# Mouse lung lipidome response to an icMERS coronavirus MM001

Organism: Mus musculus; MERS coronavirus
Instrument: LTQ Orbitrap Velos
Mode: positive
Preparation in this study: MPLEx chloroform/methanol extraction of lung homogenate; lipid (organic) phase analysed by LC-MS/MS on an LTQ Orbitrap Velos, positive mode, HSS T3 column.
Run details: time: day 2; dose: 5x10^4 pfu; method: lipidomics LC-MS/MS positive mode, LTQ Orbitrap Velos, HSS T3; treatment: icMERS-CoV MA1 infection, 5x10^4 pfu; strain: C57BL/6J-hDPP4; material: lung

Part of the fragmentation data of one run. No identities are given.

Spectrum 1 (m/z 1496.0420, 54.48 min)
364.3396 180
385.2998 95
607.6765 87
730.9409 47
734.7083 591
735.7190 782
736.7937 489
737.7289 138
748.6769 999
749.6823 67
750.7322 68
751.8820 63
758.7363 185
759.7946 497
760.7942 677
761.7573 813
762.7336 180
773.9855 108
774.9053 73
776.1046 100
845.8547 34
917.7358 30
918.7657 77
919.9213 38
920.8317 36
942.8500 94
944.7993 68
970.9231 175
1130.0173 47
1436.2634 56

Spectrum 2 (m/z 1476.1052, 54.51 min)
734.7095 999
735.6659 37
736.7656 36
737.8245 68
738.8045 68
739.8304 63
742.7390 988
748.7562 159
756.7978 121
917.8367 91
925.8726 73
1417.3528 51

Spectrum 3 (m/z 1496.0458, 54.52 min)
364.3201 314
385.4226 133
608.8058 130
731.8105 199
732.7588 260
734.7457 280
735.6837 229
736.6899 245
737.8440 240
748.5880 474
749.6900 999
750.7675 248
761.3563 230
762.2706 161
762.8774 192
763.9150 328
764.9999 107
766.6441 145
767.8359 81
776.7806 66
819.8188 79
855.2607 123
918.0393 96
949.7627 629
950.9115 80
971.8041 101
972.9067 249
1001.9421 74
1002.9857 163
1120.5312 111
1131.3108 405
1133.4767 84
1222.7251 422
1224.7374 153
1410.0615 53
1438.3452 153

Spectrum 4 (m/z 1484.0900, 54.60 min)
577.5419 45
602.0692 43
734.7274 522
735.7048 999
736.7733 475
742.8209 143
747.8721 91
748.7822 145
749.7750 42
763.7482 31
766.8882 36
768.6345 39
781.7839 46
918.8955 46

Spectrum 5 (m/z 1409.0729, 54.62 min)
104.1071 529
124.9999 35
184.0728 147
228.0998 125
308.0656 999
385.2753 45
1186.9474 32
1232.9893 35
1233.4803 65
1257.5546 37
1286.7996 35
1295.4982 64

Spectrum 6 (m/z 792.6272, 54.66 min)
184.0671 999
526.3890 76
607.7683 114
651.6412 656
734.6785 39

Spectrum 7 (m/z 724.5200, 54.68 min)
361.3800 321
364.3456 999
706.6307 226
707.2627 31

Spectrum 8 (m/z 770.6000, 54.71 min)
184.0436 999
185.0697 242
186.0662 114
629.6437 57
727.5969 119

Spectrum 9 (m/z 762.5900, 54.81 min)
184.0455 999
185.0214 298
186.0593 125
212.1474 31

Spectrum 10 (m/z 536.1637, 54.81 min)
147.0658 38
149.0451 594
167.0556 136
221.0844 124
223.0638 119
225.0430 37
239.0951 59
281.0517 759
299.0623 999
326.9663 61
341.0187 107
344.9770 230
359.0290 153
415.0375 497

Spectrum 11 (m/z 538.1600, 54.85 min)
147.0660 57
149.0450 968
150.0437 116
151.0417 230
167.0556 214
169.0516 57
221.0846 152
222.0854 39
223.0654 128
224.0634 40
225.0578 63
239.0945 70
241.0925 37
281.0514 625
282.0519 326
283.0486 726
299.0620 802
300.0624 364
301.0592 999
326.9635 34
328.9638 65
341.0180 43
343.0155 140
344.9757 118
345.9769 87
346.9744 276
359.0283 93
360.0288 66
361.0267 219
415.0370 115
416.0371 166
417.0353 899
505.1076 56

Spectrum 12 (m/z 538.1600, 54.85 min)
281.0894 76
282.0808 40
283.1054 109
505.1628 345
521.2007 999
